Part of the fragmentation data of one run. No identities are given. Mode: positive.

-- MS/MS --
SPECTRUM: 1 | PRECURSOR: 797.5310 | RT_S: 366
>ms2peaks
766.5361   100
184.0720   35
583.4678   12
707.4570   12
625.5095   10
185.0752   9
195.0021   6
186.0762   6
603.5303   4
778.5265   4
561.4810   4
782.5600   3
788.5696   3
502.3260   2

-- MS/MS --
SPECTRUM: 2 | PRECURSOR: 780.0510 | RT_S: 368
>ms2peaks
757.5547   100
184.0724   44
754.5390   3
185.0757   3
732.5483   2
778.0466   1
756.5453   1

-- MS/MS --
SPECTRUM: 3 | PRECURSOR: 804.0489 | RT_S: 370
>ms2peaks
770.5654   100
184.0719   30
782.5665   2
783.5649   2
621.4849   2
745.4785   2
784.5804   2

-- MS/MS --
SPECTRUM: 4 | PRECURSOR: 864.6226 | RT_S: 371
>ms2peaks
806.5681   100
856.5820   23
864.6206   17
184.0727   16

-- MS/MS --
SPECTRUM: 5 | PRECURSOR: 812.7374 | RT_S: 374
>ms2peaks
682.5605   100
520.5063   45
264.2678   45
184.0721   43
627.5328   33
700.5701   29
502.4968   13
185.0751   10
186.0767   8
783.5744   7
807.5736   7
214.0829   6
282.2779   6
808.5797   6

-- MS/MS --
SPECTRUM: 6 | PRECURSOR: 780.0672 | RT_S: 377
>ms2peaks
184.0731   100
758.5659   49
759.5723   26
760.5746   14
721.4800   6
124.9998   5
597.4849   5
496.3397   4
575.5016   3
185.0747   3
502.3246   2
478.3286   2
184.9593   2
761.5764   2

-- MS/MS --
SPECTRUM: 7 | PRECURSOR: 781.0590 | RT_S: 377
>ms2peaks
758.5673   100
184.0728   97
759.5692   86
760.5748   52
597.4857   45
721.4764   41
722.4802   16
598.4920   14
761.5759   14
575.4993   12
146.9818   12
185.0760   8
745.4714   8
186.0775   4

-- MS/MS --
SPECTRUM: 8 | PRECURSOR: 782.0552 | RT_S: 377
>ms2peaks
184.0730   100
780.0609   19
124.9999   8
184.9600   8
496.3387   6
185.0656   6
185.1670   5
184.8638   4
184.8507   3
86.0977   3
780.5479   3
526.3261   2
478.3289   2
599.5004   2

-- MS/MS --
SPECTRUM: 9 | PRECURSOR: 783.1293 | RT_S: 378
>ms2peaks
184.0729   100
185.0752   17
781.0620   7
124.9996   7
184.9603   4
86.0976   3
780.0606   2
496.3374   2
184.8505   2
184.8646   1
497.3405   1

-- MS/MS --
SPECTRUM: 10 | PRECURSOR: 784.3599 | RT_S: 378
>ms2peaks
184.0730   100
185.0759   35
186.0772   12
782.0597   7
124.9991   3

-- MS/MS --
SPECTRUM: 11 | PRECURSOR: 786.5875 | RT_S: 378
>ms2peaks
786.5836   100
184.0728   17
185.0755   7
186.0769   6
187.0800   1
784.0619   1

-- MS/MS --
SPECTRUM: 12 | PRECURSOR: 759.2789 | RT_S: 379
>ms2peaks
184.0729   100
185.0749   28
757.1402   16
124.9998   10
184.9594   8
86.0976   4
184.8638   4
497.3415   3
496.3380   3
184.8507   3
186.2086   3
576.5037   2
186.8799   2
756.1407   2

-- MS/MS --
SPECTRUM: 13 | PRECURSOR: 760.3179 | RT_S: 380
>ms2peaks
184.0730   100
185.0759   37
186.0774   16
758.1392   7
124.9996   4
86.0974   2

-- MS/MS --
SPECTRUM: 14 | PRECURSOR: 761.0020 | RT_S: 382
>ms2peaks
184.0733   100
185.0764   31
186.0776   13
124.9996   3
758.1403   3
579.5332   2
86.0973   2

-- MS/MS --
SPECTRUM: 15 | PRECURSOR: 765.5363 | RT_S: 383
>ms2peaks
765.5316   100
624.5039   67
760.5718   65
580.5366   64
579.5315   51
184.0730   45
761.5775   29
185.0758   15
186.0779   7
623.5039   5
748.5466   4
124.9993   2
622.5189   1
340.2876   1

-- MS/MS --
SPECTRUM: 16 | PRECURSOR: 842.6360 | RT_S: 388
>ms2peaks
784.5842   100
842.6296   56
820.5842   50
184.0730   29
759.5715   1

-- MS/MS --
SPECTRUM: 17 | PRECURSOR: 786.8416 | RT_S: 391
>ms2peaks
184.0733   100
185.0761   37
186.0775   15
784.0697   8
782.5659   4
124.9996   3

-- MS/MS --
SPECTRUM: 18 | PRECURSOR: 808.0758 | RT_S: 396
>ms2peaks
184.0726   100
805.9929   20
184.9598   6
124.9995   6
185.0675   6
496.3367   4
185.1665   3
184.8503   3
794.5875   3
184.8638   3
86.0972   3
552.3424   2
625.5154   2
478.3265   2

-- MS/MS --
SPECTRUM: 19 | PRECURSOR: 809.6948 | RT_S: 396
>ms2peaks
184.0727   100
185.0752   27
806.9923   16
124.9996   5
184.9602   5
86.0972   2
497.3413   2
184.8504   2
496.3372   2
579.5321   1

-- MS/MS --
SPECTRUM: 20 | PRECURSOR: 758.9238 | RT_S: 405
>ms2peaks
184.0736   100
724.5250   9
361.2726   4
185.0761   4
756.1394   2
364.2617   2
124.9991   2

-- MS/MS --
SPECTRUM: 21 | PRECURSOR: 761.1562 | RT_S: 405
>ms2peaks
184.0731   100
185.0749   18
125.0001   10
759.1491   9
184.9597   6
86.0978   4
758.1490   4
184.8641   3
496.3389   3
184.8509   2
758.5654   2
497.3410   2
759.5757   1
166.0624   1

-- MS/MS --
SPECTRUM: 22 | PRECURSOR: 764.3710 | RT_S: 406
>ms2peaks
184.0729   100
185.0763   44
186.0774   39
579.5341   10
187.0805   8
762.1432   3
124.9993   3

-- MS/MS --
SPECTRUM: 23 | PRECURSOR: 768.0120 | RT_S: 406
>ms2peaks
184.0731   100
764.5949   63
627.5334   14
763.5917   8
760.5825   5
185.0761   4
758.5708   4
626.5223   3
766.1169   3
186.0773   3
579.5356   2
124.9995   1
761.5906   1

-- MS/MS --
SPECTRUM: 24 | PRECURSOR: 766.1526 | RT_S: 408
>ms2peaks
758.5657   100
184.0725   34
625.5165   16
757.6225   1
581.5339   1

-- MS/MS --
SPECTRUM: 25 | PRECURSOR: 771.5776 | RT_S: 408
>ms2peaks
760.5814   100
184.0724   71
766.5699   28
761.5842   19
723.4883   13
625.5133   11
599.4978   10
758.5629   10
185.0759   8
577.5172   4
504.3438   4
724.4929   3
762.5895   3
765.6007   2

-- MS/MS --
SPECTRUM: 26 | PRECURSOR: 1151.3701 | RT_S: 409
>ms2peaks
794.6018   100
184.0728   39
782.5640   18
760.5815   16
761.5825   4
783.5678   3

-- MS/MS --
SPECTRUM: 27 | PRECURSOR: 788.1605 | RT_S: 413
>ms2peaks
184.0733   100
185.0761   28
186.0777   6
786.0765   4
124.9994   4
750.5377   2
785.0842   2
86.0972   2

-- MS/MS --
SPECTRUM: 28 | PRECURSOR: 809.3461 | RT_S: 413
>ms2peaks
184.0728   100
788.6052   59
787.6030   19
185.0758   13
786.5971   7
186.0771   3
750.5142   2
124.9988   2
626.5188   1
749.5004   1

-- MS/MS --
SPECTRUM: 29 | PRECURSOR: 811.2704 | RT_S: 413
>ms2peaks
184.0730   100
185.0750   19
809.0024   15
125.0000   8
184.9596   6
86.0977   4
524.3695   3
184.8643   3
525.3727   2
184.8505   2
808.0015   2
526.3271   1
527.3302   1
166.0621   1

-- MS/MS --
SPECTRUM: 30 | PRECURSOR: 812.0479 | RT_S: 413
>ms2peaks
184.0733   100
185.0761   28
125.0001   7
809.0046   6
186.0778   3
86.0977   3
184.9607   2
810.0114   2
525.3734   2
524.3709   1

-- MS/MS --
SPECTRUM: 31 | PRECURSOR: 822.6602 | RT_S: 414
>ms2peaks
184.0730   100
813.6105   59
810.6009   44
811.6035   29
812.6100   19
773.5081   9
649.5168   8
774.5124   5
650.5211   4
185.0761   3
814.6088   3
526.3363   2

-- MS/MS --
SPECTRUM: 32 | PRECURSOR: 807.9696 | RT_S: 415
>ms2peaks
786.5980   100
184.0728   91
787.6025   76
788.6056   18
749.5051   7
625.5145   6
185.0751   4
603.5301   3
124.9996   3
524.3674   3
506.3597   1
502.3278   1
789.6091   1

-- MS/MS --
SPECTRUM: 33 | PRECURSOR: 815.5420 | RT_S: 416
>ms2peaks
184.0726   100
185.0762   48
186.0771   37
187.0799   11
810.5935   9
786.5971   9
759.5750   7
813.6006   5
811.6027   4
812.0131   3
812.9958   3
188.0829   3

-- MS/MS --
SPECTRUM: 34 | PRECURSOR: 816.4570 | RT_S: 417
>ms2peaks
184.0730   100
814.6134   67
186.0775   37
786.5962   35
185.0754   35
810.5995   29
787.5977   26
811.6024   17
187.0815   14
760.5733   13
757.5056   12
633.5439   11
814.0197   9
813.0330   9

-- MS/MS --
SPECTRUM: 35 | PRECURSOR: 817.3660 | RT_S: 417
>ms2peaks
506.3561   100
815.6180   68
502.3231   54
526.3274   46
184.0709   31
810.5974   29
786.5983   28
811.6002   26
603.5295   21
627.5334   20
758.5319   18
787.6100   17
633.5310   15
757.5350   12

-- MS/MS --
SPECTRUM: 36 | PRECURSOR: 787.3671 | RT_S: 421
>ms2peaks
184.0723   100
185.0746   26
785.0791   16
124.9993   6
184.9593   6
86.0973   3
525.3718   3
184.8628   3
787.3604   3
524.3671   3
184.8502   2
604.5341   2
774.5961   1

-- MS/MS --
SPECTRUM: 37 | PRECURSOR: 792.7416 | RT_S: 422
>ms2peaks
184.0726   100
787.6000   99
651.5303   42
185.0758   21
124.9995   5
603.5331   4
525.3747   4
733.5324   3
786.6039   2
604.5371   2
607.5653   2
609.5416   2
502.3284   2
786.5790   1

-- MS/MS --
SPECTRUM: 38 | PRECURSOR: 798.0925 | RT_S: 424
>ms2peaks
184.0726   100
786.5985   97
627.5330   96
787.6021   81
768.5532   20
749.5075   14
341.3042   14
625.5142   11
788.6047   11
750.5100   11
626.5179   8
185.0767   7
502.3287   4
603.5316   3

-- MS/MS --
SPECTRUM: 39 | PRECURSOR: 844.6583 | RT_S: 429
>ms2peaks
786.5990   100
824.6130   87
184.0727   39
836.6138   18
785.5331   1

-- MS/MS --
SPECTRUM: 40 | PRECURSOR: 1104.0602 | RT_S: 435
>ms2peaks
837.6168   100
534.5228   95
552.5333   41
184.0734   37
1104.0602   26
264.2677   8
185.0764   7
516.5117   5
535.5251   1
125.0005   1

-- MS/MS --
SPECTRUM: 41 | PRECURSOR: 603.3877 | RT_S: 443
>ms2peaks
515.4102   100
329.2142   28
532.4385   22
143.0160   8
347.2258   5
335.1744   1
532.3694   1

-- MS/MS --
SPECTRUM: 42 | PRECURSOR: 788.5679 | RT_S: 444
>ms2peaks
184.0728   100
786.0909   25
184.9593   8
124.9998   8
185.0661   8
524.3700   7
185.1673   6
184.8634   5
86.0976   3
605.5466   3
504.3425   3
184.8502   3
506.3579   2
185.9722   1

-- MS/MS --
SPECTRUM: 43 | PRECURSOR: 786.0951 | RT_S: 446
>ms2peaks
184.0735   100
738.6222   4
185.0760   3
615.5604   3
784.0846   2
756.5800   2
576.5726   2
264.2684   2
124.9998   2
767.6459   1
756.6255   1

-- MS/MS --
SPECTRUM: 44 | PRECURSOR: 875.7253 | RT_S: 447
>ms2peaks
850.6329   100
788.6156   90
184.0734   18
817.6471   2
850.5279   1
792.6203   1

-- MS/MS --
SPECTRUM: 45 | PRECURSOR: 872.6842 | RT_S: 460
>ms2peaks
814.6292   100
864.6445   94
184.0725   23
309.2775   2
838.6212   2
805.5593   1

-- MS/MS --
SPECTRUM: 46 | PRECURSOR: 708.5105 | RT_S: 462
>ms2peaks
708.5106   100
663.4534   85
607.3900   40
495.2652   31
551.3272   31
439.2019   9
383.1403   2
327.0805   1

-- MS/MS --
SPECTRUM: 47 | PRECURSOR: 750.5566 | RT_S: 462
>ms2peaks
750.5571   100
721.5062   28
88.1134   11
663.4518   1
580.5330   1
708.5122   1
607.3914   1
748.1477   1
369.3502   1

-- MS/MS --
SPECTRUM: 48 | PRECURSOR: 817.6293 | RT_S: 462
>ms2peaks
817.6401   100
780.5867   56
389.3042   17
639.5702   16
184.0726   14
392.2925   6
750.5594   5
759.5704   5
185.0747   4
721.4807   3
597.4794   2
186.0776   2
307.2995   1
512.3187   1

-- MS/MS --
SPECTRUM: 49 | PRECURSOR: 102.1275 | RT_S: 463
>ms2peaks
60.0467   100
102.1292   75
60.0833   28
61.0683   2
53.0093   2
58.0654   2
84.0863   1
57.0701   1

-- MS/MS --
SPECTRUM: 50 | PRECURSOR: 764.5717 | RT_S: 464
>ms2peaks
685.4352   100
641.5105   93
184.0727   18
102.1279   11
579.5357   8
663.4601   7
185.0750   4
369.3507   3
101.1091   2
186.0762   2
623.6163   2
339.2910   2
683.2595   2
762.1679   2

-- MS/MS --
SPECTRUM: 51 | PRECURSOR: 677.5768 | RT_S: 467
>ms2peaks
617.1779   100
664.4545   83
496.2671   27
608.3873   25
677.5776   24
664.5851   22
552.3304   20
579.5318   18
495.2608   11
616.1747   11
440.2030   8
59.0630   8
647.5431   8
551.3325   7

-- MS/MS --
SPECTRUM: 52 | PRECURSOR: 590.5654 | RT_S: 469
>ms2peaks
590.5691   100
383.3292   83
195.1226   58
216.9754   32
264.2680   28
190.9586   22
409.2758   17
198.9698   13
133.0896   9
177.1131   8
426.3039   7
426.3437   7
377.3279   7
151.0951   7

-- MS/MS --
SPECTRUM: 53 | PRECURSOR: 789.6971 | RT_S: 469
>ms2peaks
184.0737   100
787.6669   36
185.0766   15
186.0779   4
787.6020   3
771.6630   2
769.6576   2
124.9998   2

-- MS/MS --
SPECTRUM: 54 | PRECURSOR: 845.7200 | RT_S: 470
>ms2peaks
835.6629   100
776.5883   46
652.5982   32
787.6639   21
184.0727   5
845.7148   4
787.6027   4
835.5967   2
814.6877   1

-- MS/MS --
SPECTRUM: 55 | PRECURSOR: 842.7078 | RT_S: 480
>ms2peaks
832.6589   100
184.0723   27
832.5820   15
773.5074   5
784.5771   4
649.5157   4
766.6519   1
839.9636   1

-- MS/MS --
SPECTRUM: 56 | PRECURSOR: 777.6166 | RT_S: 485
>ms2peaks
777.6159   100
643.5240   73
59.0620   10
662.5715   5
341.3024   4
645.5442   4
339.2913   3
627.5309   3
504.3739   2
662.5148   2
287.2350   2
480.3763   2
603.5254   2
662.4416   2

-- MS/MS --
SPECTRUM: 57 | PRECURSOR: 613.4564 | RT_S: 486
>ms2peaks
613.4580   100
550.6259   86
578.5184   37
369.3501   33
245.1143   17
314.2765   8
591.4727   8
591.4075   7
340.2885   6
313.2753   4
339.2899   3
577.5217   3
265.2503   3
596.5215   2

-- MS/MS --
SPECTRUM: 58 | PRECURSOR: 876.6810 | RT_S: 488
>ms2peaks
876.6818   100
848.6467   63
184.0726   27
827.6863   21
848.5724   8
848.4477   5
808.5895   4
789.5766   4
790.6196   3
789.5543   2
808.6164   2
669.6654   2
717.5681   2
668.6552   2

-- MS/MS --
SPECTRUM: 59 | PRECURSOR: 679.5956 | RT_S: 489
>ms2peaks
628.6013   100
262.2534   35
264.2666   25
679.5909   21
646.6097   17
645.5314   17
59.0626   13
610.5879   11
646.5395   9
280.2649   5
250.2522   3
598.5916   3
282.2789   3
252.2691   3

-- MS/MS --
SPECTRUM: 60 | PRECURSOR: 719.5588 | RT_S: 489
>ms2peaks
719.5587   100
628.6019   50
369.3516   34
679.5941   17
262.2500   11
351.2172   11
645.5298   10
679.6562   10
646.6075   9
646.5324   6
679.5493   4
659.4955   4
264.2665   4
610.5898   4

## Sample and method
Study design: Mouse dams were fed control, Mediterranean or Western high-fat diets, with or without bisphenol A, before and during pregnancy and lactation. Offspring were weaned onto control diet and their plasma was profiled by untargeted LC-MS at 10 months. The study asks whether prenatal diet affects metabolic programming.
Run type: pooled QC
Study: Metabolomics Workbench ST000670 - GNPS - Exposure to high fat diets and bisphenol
